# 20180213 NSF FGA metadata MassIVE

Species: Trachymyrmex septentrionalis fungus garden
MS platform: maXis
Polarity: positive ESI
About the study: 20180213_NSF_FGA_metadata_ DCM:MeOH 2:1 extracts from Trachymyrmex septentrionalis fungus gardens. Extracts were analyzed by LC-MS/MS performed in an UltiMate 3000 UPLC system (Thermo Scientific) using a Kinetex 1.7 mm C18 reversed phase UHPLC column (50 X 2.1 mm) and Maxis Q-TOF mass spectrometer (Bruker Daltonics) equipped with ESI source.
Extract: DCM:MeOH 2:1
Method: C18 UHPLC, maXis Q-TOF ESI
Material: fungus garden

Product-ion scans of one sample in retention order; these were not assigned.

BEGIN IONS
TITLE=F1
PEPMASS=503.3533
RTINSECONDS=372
503.355 100
340.326 10
374.143 8
202.039 7
193.027 7
194.899 7
361.149 6
238.879 6
288.918 6
233.031 6
END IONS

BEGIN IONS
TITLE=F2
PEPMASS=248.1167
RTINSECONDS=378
185.012 100
167.001 30
193.125 28
108.054 23
157.047 20
194.071 17
206.867 15
194.130 15
141.006 14
221.029 13
END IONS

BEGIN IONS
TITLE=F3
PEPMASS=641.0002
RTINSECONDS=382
602.023 100
460.207 24
120.938 23
405.141 21
638.025 21
587.440 20
245.891 19
366.305 19
484.966 18
278.999 17
END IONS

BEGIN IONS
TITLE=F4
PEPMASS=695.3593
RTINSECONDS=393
695.357 100
384.913 2
203.003 2
551.482 2
448.355 2
226.944 2
344.683 2
117.954 2
539.243 2
302.950 2
END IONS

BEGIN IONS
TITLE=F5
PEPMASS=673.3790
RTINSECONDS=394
155.070 100
173.079 64
401.217 50
129.056 48
211.134 43
130.054 29
402.232 28
111.042 26
602.015 22
255.156 21
END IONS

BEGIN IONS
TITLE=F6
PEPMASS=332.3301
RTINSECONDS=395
240.265 100
332.326 94
241.273 30
267.235 22
167.993 19
240.233 18
198.894 14
251.086 13
242.267 12
229.850 10
END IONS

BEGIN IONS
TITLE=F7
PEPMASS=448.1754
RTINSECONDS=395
448.181 100
404.203 18
437.142 17
404.174 15
151.061 14
221.134 14
111.858 13
113.961 12
232.038 11
193.081 10
END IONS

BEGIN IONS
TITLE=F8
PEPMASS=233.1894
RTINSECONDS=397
233.187 100
217.155 82
133.098 16
175.107 13
159.118 11
134.070 10
157.112 10
173.138 10
132.086 9
219.159 9
END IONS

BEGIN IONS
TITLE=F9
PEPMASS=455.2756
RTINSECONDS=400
455.277 100
393.196 13
175.105 4
414.261 4
339.166 3
299.122 3
261.040 3
376.149 3
233.128 3
387.253 3
END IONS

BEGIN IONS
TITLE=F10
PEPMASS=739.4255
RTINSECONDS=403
739.429 100
399.204 7
412.238 6
282.048 6
426.231 6
349.233 6
377.215 5
536.012 5
479.157 5
717.435 5
END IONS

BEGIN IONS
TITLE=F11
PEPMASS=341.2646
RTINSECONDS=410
191.142 100
341.269 68
325.215 9
119.083 8
105.067 7
256.262 7
137.094 7
136.085 7
149.096 6
279.190 5
END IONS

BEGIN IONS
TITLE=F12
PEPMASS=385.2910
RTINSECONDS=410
385.289 100
324.325 66
287.096 10
178.165 10
246.033 9
232.936 8
256.153 8
319.249 8
343.206 8
325.153 7
END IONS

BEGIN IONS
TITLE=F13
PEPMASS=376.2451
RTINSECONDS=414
376.243 100
316.228 19
109.098 12
143.083 12
145.065 11
264.116 10
303.206 10
265.126 9
343.218 9
136.108 9
END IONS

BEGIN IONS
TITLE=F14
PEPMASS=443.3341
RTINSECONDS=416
443.333 100
441.213 19
137.134 17
165.089 15
119.079 14
253.004 13
206.099 12
399.232 12
204.933 11
115.961 10
END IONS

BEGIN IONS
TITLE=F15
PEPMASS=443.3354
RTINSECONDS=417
443.338 100
441.223 11
340.151 11
162.129 9
161.059 7
188.915 7
290.119 6
232.081 5
277.122 5
436.001 5
END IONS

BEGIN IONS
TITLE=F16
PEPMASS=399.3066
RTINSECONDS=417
399.306 100
115.960 20
332.217 11
188.141 11
251.102 11
107.085 10
169.052 9
309.280 9
269.934 9
264.939 8
END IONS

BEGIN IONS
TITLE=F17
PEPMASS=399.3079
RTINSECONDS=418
399.311 100
277.147 8
163.147 8
246.916 8
214.966 7
218.171 7
334.962 7
155.017 7
275.988 7
309.950 7
END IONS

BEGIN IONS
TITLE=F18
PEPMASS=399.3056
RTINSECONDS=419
399.311 100
221.078 14
268.993 14
225.092 12
229.925 12
311.949 11
117.953 11
286.973 11
142.951 9
216.038 9
END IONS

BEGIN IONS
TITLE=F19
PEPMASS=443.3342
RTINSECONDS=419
441.211 100
155.013 92
136.125 78
107.046 71
268.136 63
396.187 56
174.050 54
283.262 53
388.185 47
142.945 40
END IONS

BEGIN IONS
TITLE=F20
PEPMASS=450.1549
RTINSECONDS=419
135.078 100
136.080 21
260.019 11
394.082 9
269.147 9
431.075 9
145.065 8
395.084 8
255.164 8
124.989 8
END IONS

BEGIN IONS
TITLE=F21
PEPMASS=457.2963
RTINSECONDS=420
226.138 100
190.116 89
198.133 64
437.157 52
182.126 49
162.127 49
207.040 41
334.310 39
316.894 38
147.077 33
END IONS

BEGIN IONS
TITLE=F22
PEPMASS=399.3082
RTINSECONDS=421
399.306 100
115.960 77
176.051 13
337.153 13
313.946 13
339.223 13
396.480 12
133.967 12
395.945 12
228.932 11
END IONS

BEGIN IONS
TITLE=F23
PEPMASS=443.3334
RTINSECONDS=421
443.331 100
276.145 13
349.147 13
298.066 11
384.222 11
188.067 10
360.165 8
296.205 7
347.198 7
385.213 4
END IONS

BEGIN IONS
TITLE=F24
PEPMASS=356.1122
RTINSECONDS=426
356.112 100
175.107 54
300.044 31
133.062 18
266.054 18
95.030 17
167.999 16
153.058 16
193.063 16
149.022 14
END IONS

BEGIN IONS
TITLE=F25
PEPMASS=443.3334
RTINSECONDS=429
443.337 100
441.223 8
275.207 7
421.241 6
327.144 6
165.007 5
106.074 5
225.051 5
275.296 5
371.185 5
END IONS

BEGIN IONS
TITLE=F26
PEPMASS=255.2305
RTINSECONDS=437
121.103 100
159.094 59
95.082 58
173.126 56
116.102 55
225.146 54
135.113 52
114.092 50
120.084 48
102.086 45
END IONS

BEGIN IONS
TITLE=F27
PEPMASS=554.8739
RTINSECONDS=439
340.324 100
554.873 84
210.073 27
515.333 27
283.284 26
239.150 24
300.296 21
376.804 21
522.246 21
326.864 21
END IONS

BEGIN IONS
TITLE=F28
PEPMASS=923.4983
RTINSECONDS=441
923.497 100
554.736 3
266.248 3
644.000 2
263.089 2
643.928 2
681.318 2
675.382 2
435.930 2
304.266 2
END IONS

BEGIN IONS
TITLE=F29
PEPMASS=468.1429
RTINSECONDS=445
364.080 100
368.348 87
105.069 83
468.144 52
311.289 28
287.141 23
369.366 19
389.210 18
95.079 17
288.144 17
END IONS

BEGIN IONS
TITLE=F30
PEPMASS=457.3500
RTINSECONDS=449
457.353 100
385.007 7
225.156 7
260.258 6
307.271 6
383.278 6
455.439 6
189.977 5
272.917 5
301.147 5
END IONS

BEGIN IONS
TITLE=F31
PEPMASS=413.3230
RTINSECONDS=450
413.323 100
172.062 16
138.065 5
237.180 5
150.056 4
102.048 4
104.043 4
100.058 4
111.084 4
119.085 3
END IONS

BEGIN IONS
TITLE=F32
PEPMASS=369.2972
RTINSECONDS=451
369.301 100
202.125 11
191.151 10
284.267 10
331.210 8
97.055 7
351.196 7
260.095 6
246.969 5
231.107 5
END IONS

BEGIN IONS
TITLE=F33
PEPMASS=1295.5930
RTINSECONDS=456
659.291 100
660.294 52
977.949 15
637.308 9
661.300 9
978.451 8
977.451 7
1295.598 6
978.960 5
659.799 4
END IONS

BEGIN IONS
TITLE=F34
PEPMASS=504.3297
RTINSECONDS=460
504.327 100
444.308 38
332.181 28
236.128 23
392.199 10
190.122 9
144.078 9
448.295 9
148.108 8
448.263 8
END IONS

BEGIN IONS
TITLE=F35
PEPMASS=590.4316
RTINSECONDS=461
588.406 100
587.415 85
233.170 38
587.383 36
530.348 32
200.948 23
281.153 23
251.189 23
115.092 22
588.370 22
END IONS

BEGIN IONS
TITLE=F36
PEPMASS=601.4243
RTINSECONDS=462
543.366 100
563.375 67
505.331 67
447.305 65
521.388 37
598.379 36
151.075 36
390.257 36
243.236 35
228.084 34
END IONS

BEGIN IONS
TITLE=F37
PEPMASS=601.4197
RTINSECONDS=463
301.213 100
543.378 77
505.334 67
313.199 56
175.134 51
521.398 39
389.253 39
429.278 38
372.241 37
302.215 28
END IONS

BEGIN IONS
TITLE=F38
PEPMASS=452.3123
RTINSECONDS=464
188.073 100
188.050 89
97.096 60
203.173 48
336.255 44
343.182 42
339.193 40
109.102 39
324.211 38
213.162 38
END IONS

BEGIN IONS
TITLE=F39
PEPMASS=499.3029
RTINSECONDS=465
499.307 100
126.116 4
442.290 4
411.263 4
193.051 4
225.108 4
198.074 4
440.313 4
215.109 3
453.210 3
END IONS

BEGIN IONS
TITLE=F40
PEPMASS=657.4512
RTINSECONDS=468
657.453 100
239.093 4
433.239 3
338.207 3
162.904 3
442.270 3
135.113 3
289.098 3
327.221 3
584.180 3
END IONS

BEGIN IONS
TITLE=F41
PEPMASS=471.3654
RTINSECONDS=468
471.368 100
265.156 11
261.135 9
115.965 9
351.231 8
191.044 7
469.437 7
221.045 7
279.123 7
208.962 6
END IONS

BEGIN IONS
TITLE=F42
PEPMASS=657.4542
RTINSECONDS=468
657.456 100
337.177 18
108.086 13
339.186 12
393.086 9
389.741 9
531.010 9
220.993 9
352.272 8
549.735 8
END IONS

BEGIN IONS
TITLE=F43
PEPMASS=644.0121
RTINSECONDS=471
641.929 100
641.432 94
642.441 26
227.123 20
389.286 12
179.067 12
380.165 12
140.073 11
492.286 11
187.145 11
END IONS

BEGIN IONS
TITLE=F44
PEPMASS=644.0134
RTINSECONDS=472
641.942 100
641.437 98
642.450 24
309.104 11
628.559 8
328.225 8
505.338 7
393.306 7
273.115 6
625.575 6
END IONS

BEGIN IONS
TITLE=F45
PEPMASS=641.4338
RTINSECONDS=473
641.437 100
563.376 6
288.857 6
191.125 6
606.942 5
153.002 5
171.014 5
379.169 5
526.182 5
389.255 5
END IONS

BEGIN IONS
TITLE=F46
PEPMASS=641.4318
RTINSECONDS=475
641.435 100
117.091 13
175.130 5
331.208 4
313.196 4
137.089 4
501.485 4
121.007 4
394.179 4
216.913 4
END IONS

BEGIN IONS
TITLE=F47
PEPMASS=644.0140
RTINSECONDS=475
641.941 100
641.435 81
642.431 31
499.802 11
314.217 11
343.161 9
459.034 7
163.100 6
311.325 6
586.418 6
END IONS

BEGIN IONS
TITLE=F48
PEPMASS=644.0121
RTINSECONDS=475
641.947 100
641.439 55
642.453 25
115.081 13
365.124 11
640.909 10
121.012 10
405.281 9
640.453 9
216.967 8
END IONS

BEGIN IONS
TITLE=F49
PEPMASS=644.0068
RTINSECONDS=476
641.938 100
641.433 99
644.008 30
191.139 16
171.013 16
534.321 15
641.357 15
306.274 15
642.410 15
417.330 14
END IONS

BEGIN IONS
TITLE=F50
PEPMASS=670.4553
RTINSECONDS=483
670.452 100
621.426 15
313.202 15
389.245 14
117.094 12
380.218 11
659.474 10
300.306 10
622.036 9
621.960 8
END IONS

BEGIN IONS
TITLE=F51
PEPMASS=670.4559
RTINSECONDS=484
670.450 100
622.022 24
505.340 11
624.031 10
447.285 7
502.191 7
386.342 6
233.170 6
487.329 6
623.047 6
END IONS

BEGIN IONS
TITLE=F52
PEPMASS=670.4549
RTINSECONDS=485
670.457 100
622.030 13
623.033 8
389.246 5
153.101 5
244.158 4
622.088 4
142.026 4
273.188 4
551.340 3
END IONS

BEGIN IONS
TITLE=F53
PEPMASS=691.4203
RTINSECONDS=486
691.417 100
549.494 15
344.176 7
551.517 6
550.474 6
280.120 5
529.325 5
157.079 5
184.069 4
190.900 4
END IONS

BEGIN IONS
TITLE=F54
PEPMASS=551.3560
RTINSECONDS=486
551.348 100
185.077 38
439.218 37
379.203 26
549.337 16
507.311 13
226.044 12
411.176 11
226.122 10
264.151 10
END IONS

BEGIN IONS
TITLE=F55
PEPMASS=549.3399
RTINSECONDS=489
167.071 100
549.342 85
183.065 75
437.217 56
489.310 48
179.115 46
438.221 39
379.207 36
121.064 34
377.186 32
END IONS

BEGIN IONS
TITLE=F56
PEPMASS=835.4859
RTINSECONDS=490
835.478 100
445.154 9
425.223 9
665.372 8
166.915 7
428.298 7
325.195 7
504.335 6
360.768 6
481.279 6
END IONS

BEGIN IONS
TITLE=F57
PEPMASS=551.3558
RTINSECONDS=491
185.078 100
167.067 39
379.198 33
491.334 30
439.224 19
325.082 15
549.334 14
139.072 12
141.091 12
238.067 11
END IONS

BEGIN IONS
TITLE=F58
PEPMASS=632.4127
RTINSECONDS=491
572.399 100
293.178 67
573.410 66
181.043 53
272.129 43
460.273 43
211.096 36
249.117 36
246.134 36
263.118 35
END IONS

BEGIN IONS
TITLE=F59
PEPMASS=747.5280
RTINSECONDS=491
337.162 100
575.270 100
731.561 90
204.131 86
206.128 84
443.033 84
576.302 84
312.312 78
311.158 75
465.322 75
END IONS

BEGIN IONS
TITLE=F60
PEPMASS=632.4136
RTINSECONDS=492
308.148 100
288.140 98
630.386 96
572.393 76
272.117 75
299.081 73
520.276 71
211.096 64
165.090 61
376.180 60
END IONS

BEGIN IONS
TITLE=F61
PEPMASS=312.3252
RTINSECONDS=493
312.321 100
256.262 14
228.229 10
310.309 8
156.134 6
218.867 6
239.778 6
270.281 6
142.122 5
159.111 5
END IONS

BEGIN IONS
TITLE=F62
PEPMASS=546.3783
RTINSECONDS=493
544.349 100
543.412 89
434.247 86
432.225 67
121.062 63
544.411 51
181.091 50
185.074 39
275.979 39
436.239 38
END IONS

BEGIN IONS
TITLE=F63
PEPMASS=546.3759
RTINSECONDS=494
546.377 100
137.059 24
544.377 23
432.245 20
165.058 20
184.890 18
434.242 15
439.195 14
173.088 11
377.200 11
END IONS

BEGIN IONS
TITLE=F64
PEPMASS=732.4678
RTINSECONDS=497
732.458 100
184.072 30
672.439 28
306.171 28
260.157 25
673.446 22
239.227 13
107.086 13
261.161 12
620.339 12
END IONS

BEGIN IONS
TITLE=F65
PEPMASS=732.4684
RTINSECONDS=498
732.470 100
672.452 32
560.326 20
324.178 20
307.166 17
233.154 16
309.137 15
306.171 15
173.079 12
670.535 12
END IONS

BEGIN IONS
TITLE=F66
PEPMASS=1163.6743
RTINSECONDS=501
1163.679 100
579.590 17
313.274 16
465.280 15
646.472 14
224.125 13
458.282 13
576.495 13
725.926 12
727.459 12
END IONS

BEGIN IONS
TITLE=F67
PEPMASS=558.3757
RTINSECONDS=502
446.249 100
558.381 93
236.121 47
500.370 36
388.243 30
197.078 26
305.184 23
272.121 22
132.038 20
254.140 20
END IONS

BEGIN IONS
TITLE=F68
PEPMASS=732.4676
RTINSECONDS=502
732.472 100
728.998 27
728.492 16
672.460 15
729.525 13
673.450 12
219.130 10
674.445 8
333.137 8
590.556 8
END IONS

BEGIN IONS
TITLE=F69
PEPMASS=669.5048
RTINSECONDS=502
622.032 100
313.123 19
140.071 18
424.218 18
543.307 17
175.137 16
291.085 15
623.031 15
523.396 14
242.086 14
END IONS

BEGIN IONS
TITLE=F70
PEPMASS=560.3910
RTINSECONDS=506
560.397 100
500.378 17
448.269 16
236.130 12
501.372 11
254.138 7
389.242 6
190.126 5
388.239 5
260.137 4
END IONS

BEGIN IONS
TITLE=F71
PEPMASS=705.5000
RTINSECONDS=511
579.360 100
705.504 92
453.225 37
703.551 29
328.083 27
564.502 25
581.373 24
327.077 24
580.366 23
454.218 21
END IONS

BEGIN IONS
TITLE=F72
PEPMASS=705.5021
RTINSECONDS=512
580.370 100
579.371 94
453.218 91
705.509 88
454.220 28
565.511 27
703.489 26
529.278 25
327.086 22
563.477 22
END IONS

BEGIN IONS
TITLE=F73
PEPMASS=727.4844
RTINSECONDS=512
727.474 100
589.552 22
388.261 19
195.117 17
413.259 16
187.065 15
365.193 15
390.258 14
184.068 14
240.241 14
END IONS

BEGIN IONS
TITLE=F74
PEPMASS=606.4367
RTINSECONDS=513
276.152 100
295.201 68
336.176 66
217.117 48
322.173 45
189.123 32
235.131 30
258.142 28
364.164 25
234.082 18
END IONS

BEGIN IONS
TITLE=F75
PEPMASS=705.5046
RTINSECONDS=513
579.367 100
453.222 63
705.508 55
327.079 45
580.347 33
563.469 18
454.221 18
474.266 13
175.015 13
165.077 12
END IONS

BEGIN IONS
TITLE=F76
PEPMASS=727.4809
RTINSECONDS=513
348.145 100
555.286 90
209.101 80
257.218 76
477.307 76
191.909 72
589.458 72
293.145 72
361.274 72
277.201 70
END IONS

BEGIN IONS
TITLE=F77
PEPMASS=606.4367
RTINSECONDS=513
276.164 100
295.210 65
322.170 56
258.149 56
235.135 48
336.186 48
217.124 35
434.298 29
364.172 27
277.159 21
END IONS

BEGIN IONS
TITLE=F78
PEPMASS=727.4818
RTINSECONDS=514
727.482 100
443.206 15
181.191 14
570.925 14
452.159 14
242.152 13
380.981 13
197.151 12
415.342 12
561.366 12
END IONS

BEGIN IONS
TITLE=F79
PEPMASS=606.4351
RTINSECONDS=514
276.157 100
322.164 92
336.176 82
258.147 71
434.295 69
235.131 67
217.126 47
364.172 43
606.427 35
494.302 30
END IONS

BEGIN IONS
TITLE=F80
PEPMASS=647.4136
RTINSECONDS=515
645.472 100
300.143 96
235.140 95
535.333 87
236.135 80
179.103 78
587.388 76
225.068 71
175.115 66
184.879 66
END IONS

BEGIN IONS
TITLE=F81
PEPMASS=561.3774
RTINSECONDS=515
561.375 100
237.110 46
559.404 23
257.112 20
157.096 17
170.088 17
296.213 17
559.856 15
292.208 14
337.124 14
END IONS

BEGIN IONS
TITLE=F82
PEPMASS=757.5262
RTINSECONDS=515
757.516 100
184.074 52
617.578 20
755.519 18
754.543 17
185.077 17
576.498 17
442.259 16
291.211 15
435.980 14
END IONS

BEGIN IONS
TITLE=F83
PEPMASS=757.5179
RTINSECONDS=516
757.529 100
184.074 23
175.134 14
447.292 9
755.544 8
658.909 8
186.130 7
575.502 7
466.207 7
609.328 7
END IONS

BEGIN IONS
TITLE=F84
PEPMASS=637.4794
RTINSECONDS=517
223.141 100
269.148 81
381.273 72
251.144 52
577.457 38
335.268 37
265.153 36
363.265 34
311.155 33
423.283 27
END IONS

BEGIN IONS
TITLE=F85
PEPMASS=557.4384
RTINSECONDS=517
557.440 100
122.097 10
266.991 9
112.857 9
327.289 8
125.026 7
178.084 7
447.238 7
265.248 7
169.043 7
END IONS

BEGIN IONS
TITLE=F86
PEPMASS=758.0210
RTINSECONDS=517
758.012 100
184.074 45
268.047 11
254.102 10
350.273 10
191.903 10
313.269 10
679.449 10
423.286 9
481.437 9
END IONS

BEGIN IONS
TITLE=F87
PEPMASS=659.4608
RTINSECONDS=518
599.447 100
239.090 90
223.149 78
211.097 62
313.177 60
443.353 59
465.325 57
381.277 57
333.135 53
217.089 52
END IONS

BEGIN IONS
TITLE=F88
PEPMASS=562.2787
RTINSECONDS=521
247.204 100
191.145 19
506.246 18
233.158 16
197.071 13
448.261 13
466.405 13
356.120 12
441.395 12
310.313 11
END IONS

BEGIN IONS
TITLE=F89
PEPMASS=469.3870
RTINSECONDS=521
469.383 100
369.166 13
256.221 11
271.245 10
186.132 9
269.266 9
268.260 9
386.966 7
286.097 7
316.082 7
END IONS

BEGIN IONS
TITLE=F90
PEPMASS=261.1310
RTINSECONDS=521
261.128 100
134.073 22
147.110 22
218.134 20
204.111 18
150.098 18
184.100 17
181.845 17
216.142 15
188.065 12
END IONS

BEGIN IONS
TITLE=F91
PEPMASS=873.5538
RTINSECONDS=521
873.557 100
184.071 7
628.421 3
361.124 3
99.074 3
707.204 3
606.215 2
190.899 2
465.270 2
603.534 2
END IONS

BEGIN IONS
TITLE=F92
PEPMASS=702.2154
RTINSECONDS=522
355.070 100
223.065 68
299.062 57
579.359 47
359.035 46
371.103 37
356.071 36
281.052 35
285.014 34
373.098 30
END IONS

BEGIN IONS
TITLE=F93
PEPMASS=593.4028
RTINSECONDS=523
593.408 100
195.071 19
294.137 19
591.386 18
479.259 14
213.078 13
421.254 12
369.152 11
149.057 11
481.281 10
END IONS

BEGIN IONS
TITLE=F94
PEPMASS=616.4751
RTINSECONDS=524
213.079 100
539.982 98
413.975 65
290.925 65
193.054 63
267.014 62
341.101 61
177.103 56
220.095 54
195.068 52
END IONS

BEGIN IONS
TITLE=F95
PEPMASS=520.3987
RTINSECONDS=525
250.141 100
520.393 48
191.104 28
296.147 25
278.136 23
408.267 20
149.098 14
251.146 14
232.133 13
190.120 13
END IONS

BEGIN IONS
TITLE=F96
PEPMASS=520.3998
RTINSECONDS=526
250.142 100
191.104 43
520.401 38
232.128 30
278.137 25
149.093 21
408.275 15
251.142 14
190.122 12
163.107 12
END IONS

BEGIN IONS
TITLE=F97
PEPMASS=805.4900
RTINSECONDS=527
415.172 100
471.236 76
527.298 75
163.110 35
528.296 31
675.357 18
472.251 18
416.174 18
731.419 18
563.227 18
END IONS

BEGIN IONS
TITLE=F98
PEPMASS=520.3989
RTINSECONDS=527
250.143 100
191.105 30
520.400 28
296.151 18
278.137 18
232.131 16
251.146 16
149.095 15
408.269 15
163.111 10
END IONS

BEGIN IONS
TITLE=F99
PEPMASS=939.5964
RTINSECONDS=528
939.594 100
528.299 4
527.299 2
639.322 2
219.172 2
471.233 2
582.236 1
619.278 1
415.169 1
937.585 1
END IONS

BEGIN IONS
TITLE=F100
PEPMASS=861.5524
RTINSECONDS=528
415.177 100
527.301 100
471.236 68
472.245 22
416.178 22
528.312 22
731.415 21
581.237 18
619.291 15
563.236 12
END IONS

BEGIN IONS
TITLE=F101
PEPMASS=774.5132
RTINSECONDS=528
774.510 100
714.479 22
334.166 21
270.143 14
366.372 14
505.331 14
233.172 12
715.510 11
415.222 10
442.298 10
END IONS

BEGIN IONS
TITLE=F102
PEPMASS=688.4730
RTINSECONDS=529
688.476 100
628.456 30
516.329 21
686.452 15
629.462 15
551.507 12
576.342 11
251.090 11
305.166 8
262.141 7
END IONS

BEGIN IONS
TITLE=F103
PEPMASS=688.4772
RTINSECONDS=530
688.473 100
628.445 23
516.338 15
308.146 13
251.088 10
686.453 9
551.490 7
576.360 5
290.127 5
266.136 5
END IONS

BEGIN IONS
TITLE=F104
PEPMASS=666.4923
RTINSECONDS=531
308.149 100
622.026 54
290.139 44
262.142 35
216.136 26
309.155 22
244.141 21
310.152 20
234.145 20
291.135 16
END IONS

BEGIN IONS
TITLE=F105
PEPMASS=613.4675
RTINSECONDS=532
241.072 100
221.044 69
223.058 65
239.052 60
149.058 46
195.066 46
611.420 37
169.053 26
193.047 21
112.083 19
END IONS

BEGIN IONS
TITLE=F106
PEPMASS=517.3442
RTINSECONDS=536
363.171 100
307.109 77
251.051 37
419.224 16
308.117 11
309.106 11
364.171 11
515.336 10
181.045 9
154.092 8
END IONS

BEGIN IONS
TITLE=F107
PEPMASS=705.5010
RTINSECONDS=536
453.224 100
327.082 78
579.366 62
369.262 43
145.050 41
207.215 27
370.275 23
316.129 23
580.353 22
328.094 21
END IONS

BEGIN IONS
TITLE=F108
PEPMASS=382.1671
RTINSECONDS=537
199.965 100
166.988 38
200.968 27
165.979 15
201.959 15
122.005 13
123.043 12
298.318 11
340.416 9
135.145 9
END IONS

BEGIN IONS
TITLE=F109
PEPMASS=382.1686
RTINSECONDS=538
199.965 100
340.362 14
165.975 10
166.982 10
298.306 9
256.258 9
380.381 9
284.301 7
138.967 6
300.231 5
END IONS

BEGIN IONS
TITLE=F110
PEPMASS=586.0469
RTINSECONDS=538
558.012 100
393.967 12
559.015 11
584.239 11
269.992 9
229.053 9
331.958 9
476.042 9
356.019 8
338.236 8
END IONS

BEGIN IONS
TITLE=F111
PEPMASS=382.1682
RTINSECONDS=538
199.966 100
165.981 41
298.312 29
299.317 21
166.990 19
380.383 19
228.203 10
214.216 9
201.968 7
300.327 7
END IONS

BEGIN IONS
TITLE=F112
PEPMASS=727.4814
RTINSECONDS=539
727.485 100
583.474 24
135.115 18
584.469 18
263.136 17
485.262 17
618.392 16
494.269 15
163.116 15
685.450 14
END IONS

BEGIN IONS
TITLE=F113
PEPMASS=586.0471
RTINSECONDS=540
558.020 100
476.015 41
456.003 27
559.024 25
583.275 19
393.965 16
155.031 16
268.979 16
314.941 15
339.152 15
END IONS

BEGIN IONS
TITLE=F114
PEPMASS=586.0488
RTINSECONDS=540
558.027 100
583.280 22
290.028 21
455.987 20
352.950 15
530.422 14
433.984 14
183.063 13
476.224 11
165.042 10
END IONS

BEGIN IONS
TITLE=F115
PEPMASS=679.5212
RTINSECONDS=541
391.259 100
392.261 31
279.131 31
567.399 25
465.337 20
466.335 19
255.105 18
421.264 18
171.070 14
567.446 13
END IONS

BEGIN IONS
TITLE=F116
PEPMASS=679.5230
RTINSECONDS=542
391.261 100
279.133 30
409.264 29
392.278 23
521.399 21
521.324 19
233.128 15
307.196 13
137.105 13
522.414 12
END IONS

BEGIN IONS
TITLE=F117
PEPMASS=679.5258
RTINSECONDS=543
391.256 100
279.126 51
335.192 41
483.344 28
521.395 28
465.345 26
438.353 23
677.405 22
595.464 20
513.393 19
END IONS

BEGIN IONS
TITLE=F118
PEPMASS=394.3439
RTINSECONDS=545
394.341 100
199.965 25
134.096 15
322.255 13
323.264 11
166.987 9
217.152 9
145.100 8
137.125 8
165.979 7
END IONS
